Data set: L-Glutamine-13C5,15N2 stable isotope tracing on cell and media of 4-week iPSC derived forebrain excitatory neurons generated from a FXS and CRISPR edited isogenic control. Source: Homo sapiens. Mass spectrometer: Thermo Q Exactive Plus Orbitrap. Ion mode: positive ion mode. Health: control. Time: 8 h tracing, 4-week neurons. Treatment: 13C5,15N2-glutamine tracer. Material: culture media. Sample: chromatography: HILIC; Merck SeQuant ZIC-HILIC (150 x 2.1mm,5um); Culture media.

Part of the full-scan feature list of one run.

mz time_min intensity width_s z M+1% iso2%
73.077 8.11 1.4e5 34 - - -
89.064 8.11 1.2e5 9 - - -
576.193 8.14 6.4e5 13 1 26 -
96.081 8.14 6.0e5 165 - - -
176.087 8.14 5.3e5 21 - - -
176.093 8.14 4.9e5 26 - - -
154.101 8.14 3.7e5 17 - - -
375.196 8.14 3.1e5 20 - - -
172.074 8.14 2.9e5 36 - - -
154.027 8.14 2.7e5 14 - - -
542.068 8.14 2.2e5 26 - - -
189.123 8.14 2.0e5 11 - - -
409.230 8.14 1.9e5 24 - - -
89.071 8.14 1.2e5 20 - - -
284.197 8.14 1.2e5 14 - - -
76.076 8.14 1.1e5 7 - - -
175.084 8.14 1.0e5 11 - - -
83.086 8.14 8.7e4 9 - - -
239.106 8.16 2.0e5 34 - - -
200.184 8.16 1.9e5 154 - - -
277.199 8.16 1.9e5 27 - - -
128.082 8.16 1.8e5 16 - - -
111.057 8.16 1.7e5 28 - - -
272.171 8.16 1.5e5 23 - - -
118.123 8.16 1.5e5 30 - - -
112.071 8.16 1.4e5 13 - - -
157.074 8.16 1.4e5 26 - - -
391.284 8.16 1.3e5 13 - - -
170.118 8.16 8.1e4 10 - - -
182.165 8.19 1.6e5 28 - - -
154.122 8.19 1.2e5 23 - - -
100.030 8.19 1.0e5 9 - - -
172.097 8.19 9.2e4 13 - - -
89.051 8.21 5.0e5 9 - - -
346.047 8.21 3.7e5 28 - - -
111.044 8.21 1.4e5 13 - - -
206.139 8.21 1.3e5 26 - - -
83.050 8.21 1.2e5 20 - - -
87.058 8.23 4.1e5 7 - - -
142.086 8.23 1.2e5 28 - - -
223.154 8.23 1.2e5 19 - - -
214.099 8.23 1.1e5 16 - - -
342.206 8.23 1.1e5 13 - - -
109.094 8.23 1.1e5 10 - - -
359.135 8.26 1.4e5 13 - - -
184.045 8.26 9.9e4 6 - - -
88.067 8.28 6.5e5 7 - - -
151.064 8.28 6.0e5 7 - - -
360.150 8.28 2.4e5 17 - - -
246.181 8.28 1.0e5 11 - - -
190.071 8.30 4.3e5 14 - - -
116.144 8.30 3.9e5 10 - - -
152.074 8.30 2.9e5 7 - - -
473.119 8.30 2.3e5 14 - - -
333.083 8.30 2.2e5 27 - - -
209.095 8.30 1.6e5 6 - - -
150.128 8.30 1.5e5 10 - - -
237.196 8.30 1.3e5 26 - - -
315.103 8.30 1.3e5 19 - - -
351.063 8.30 1.2e5 11 - - -
158.081 8.30 1.2e5 14 - - -
198.124 8.30 9.7e4 10 - - -
193.143 8.30 9.0e4 13 - - -
167.154 8.33 3.9e5 9 - - -
129.139 8.33 2.4e5 91 - - -
216.232 8.33 1.6e5 27 - - -
334.080 8.33 1.5e5 14 - - -
172.060 8.33 1.3e5 11 - - -
81.053 8.33 1.2e5 10 - - -
204.134 8.33 9.9e4 10 - - -
129.068 8.33 9.6e4 7 - - -
173.077 8.33 8.8e4 9 - - -
91.071 8.35 6.1e5 20 - - -
179.049 8.35 4.2e5 18 - - -
251.185 8.35 1.8e5 36 - - -
213.094 8.35 1.1e5 13 - - -
335.090 8.38 5.2e5 28 - - -
194.085 8.38 2.7e5 79 - - -
361.183 8.38 2.3e5 17 - - -
79.042 8.38 2.2e5 23 - - -
535.121 8.38 1.7e5 19 - - -
417.143 8.38 1.6e5 17 - - -
159.149 8.38 1.6e5 9 - - -
141.066 8.38 1.1e5 14 - - -
312.097 8.40 5.3e5 24 - - -
80.050 8.40 3.9e5 24 - - -
89.064 8.40 3.8e5 13 - - -
331.069 8.40 3.2e5 24 - - -
518.156 8.40 3.1e5 18 1 40 -
325.179 8.40 2.4e5 18 - - -
171.153 8.40 1.2e5 19 - - -
157.134 8.40 1.2e5 7 - - -
169.134 8.40 1.1e5 11 - - -
175.084 8.40 1.0e5 9 - - -
491.157 8.42 3.8e5 16 1 34 -
88.061 8.42 3.4e5 7 - - -
155.082 8.42 2.0e5 30 - - -
340.028 8.42 1.6e5 16 - - -
100.022 8.42 9.6e4 17 - - -
98.985 8.45 5.8e5 9 - - -
73.048 8.45 3.3e5 13 - - -
119.058 8.45 3.0e5 7 - - -
184.102 8.45 2.5e5 27 - - -
132.084 8.45 2.5e5 16 - - -
71.041 8.45 1.7e5 14 - - -
101.060 8.45 1.6e5 17 - - -
117.066 8.45 1.6e5 16 - - -
107.061 8.45 1.4e5 31 - - -
144.138 8.45 1.3e5 20 - - -
82.066 8.45 1.2e5 26 - - -
180.062 8.45 1.2e5 11 - - -
104.077 8.45 8.3e4 9 - - -
100.051 8.47 1.9e5 21 - - -
315.158 8.47 1.3e5 11 - - -
207.059 8.49 3.9e5 30 - - -
105.059 8.49 2.5e5 21 - - -
224.112 8.49 1.8e5 34 - - -
105.045 8.49 1.6e5 36 - - -
83.086 8.49 1.1e5 10 - - -
89.072 8.49 8.2e4 13 - - -
284.033 8.52 4.0e5 37 - - -
119.058 8.52 4.0e5 10 - - -
187.081 8.52 3.2e5 18 - - -
329.149 8.52 2.2e5 13 - - -
403.085 8.52 1.7e5 13 - - -
119.086 8.52 1.4e5 37 - - -
166.064 8.52 1.2e5 17 - - -
106.069 8.54 6.7e5 20 - - -
184.153 8.54 5.3e5 17 - - -
103.052 8.54 5.0e5 20 - - -
381.103 8.54 3.2e5 18 - - -
163.080 8.54 2.6e5 20 - - -
443.092 8.54 1.6e5 14 - - -
107.047 8.54 1.5e5 11 - - -
184.037 8.54 1.4e5 18 - - -
163.133 8.54 1.2e5 27 - - -
353.096 8.54 8.6e4 17 - - -
74.061 8.57 7.3e5 33 - - -
184.156 8.57 5.8e5 13 - - -
103.059 8.57 5.1e5 18 - - -
238.045 8.57 4.5e5 20 - - -
263.050 8.57 3.8e5 26 - - -
101.035 8.57 1.5e5 16 - - -
124.041 8.57 1.5e5 20 - - -
116.127 8.57 1.4e5 20 - - -
184.099 8.59 6.8e5 9 - - -
87.049 8.59 6.5e5 14 - - -
421.111 8.59 5.9e5 18 - - -
86.045 8.59 5.3e5 26 - - -
104.062 8.59 4.4e5 20 - - -
88.040 8.59 4.4e5 17 - - -
198.053 8.59 3.1e5 13 - - -
405.095 8.59 2.5e5 17 - - -
104.056 8.59 1.9e5 20 - - -
367.170 8.59 1.8e5 17 - - -
135.048 8.59 1.7e5 23 - - -
80.973 8.59 1.6e5 13 - - -
429.103 8.59 1.4e5 19 - - -
399.129 8.61 6.6e5 17 - - -
367.163 8.61 6.5e5 17 - - -
367.158 8.61 5.1e5 13 - - -
592.161 8.61 2.3e5 13 - - -
118.065 8.61 1.4e5 13 - - -
182.865 8.61 1.1e5 11 - - -
378.124 8.64 5.5e5 11 2 44 -
70.066 8.64 4.7e5 16 - - -
176.055 8.64 3.5e5 21 - - -
163.074 8.64 2.2e5 20 - - -
286.591 8.64 1.8e5 14 - - -
136.051 8.64 1.4e5 19 - - -
449.088 8.66 3.5e5 21 - - -
297.588 8.66 3.3e5 17 - - -
572.187 8.66 3.0e5 10 - - -
135.042 8.66 2.2e5 19 - - -
138.058 8.66 2.1e5 20 - - -
91.784 8.66 2.0e5 16 - - -
469.657 8.66 1.5e5 9 - - -
140.011 8.68 6.0e5 23 - - -
265.080 8.68 1.9e5 20 - - -
146.092 8.68 1.0e5 88 - - -
156.150 8.68 8.6e4 61 - - -
582.210 8.71 5.3e5 14 1 35 -
98.060 8.71 3.1e5 24 - - -
87.100 8.71 1.9e5 38 - - -
120.102 8.71 1.4e5 19 - - -
136.045 8.71 7.3e4 10 - - -
130.123 8.71 6.9e4 41 - - -
184.097 8.73 4.8e5 26 - - -
88.113 8.73 4.1e5 16 - - -
578.227 8.73 2.9e5 20 - - -
308.579 8.73 1.5e5 10 - - -
250.093 8.76 1.8e5 41 - - -
147.169 8.76 8.2e4 29 - - -
378.069 8.78 2.2e5 9 - - -
395.109 8.80 3.9e5 24 - - -
336.140 8.80 2.8e5 16 - - -
417.143 8.80 9.8e4 7 - - -
310.098 8.80 8.7e4 65 - - -
298.097 8.80 7.3e4 13 - - -
153.139 8.80 6.8e4 14 - - -
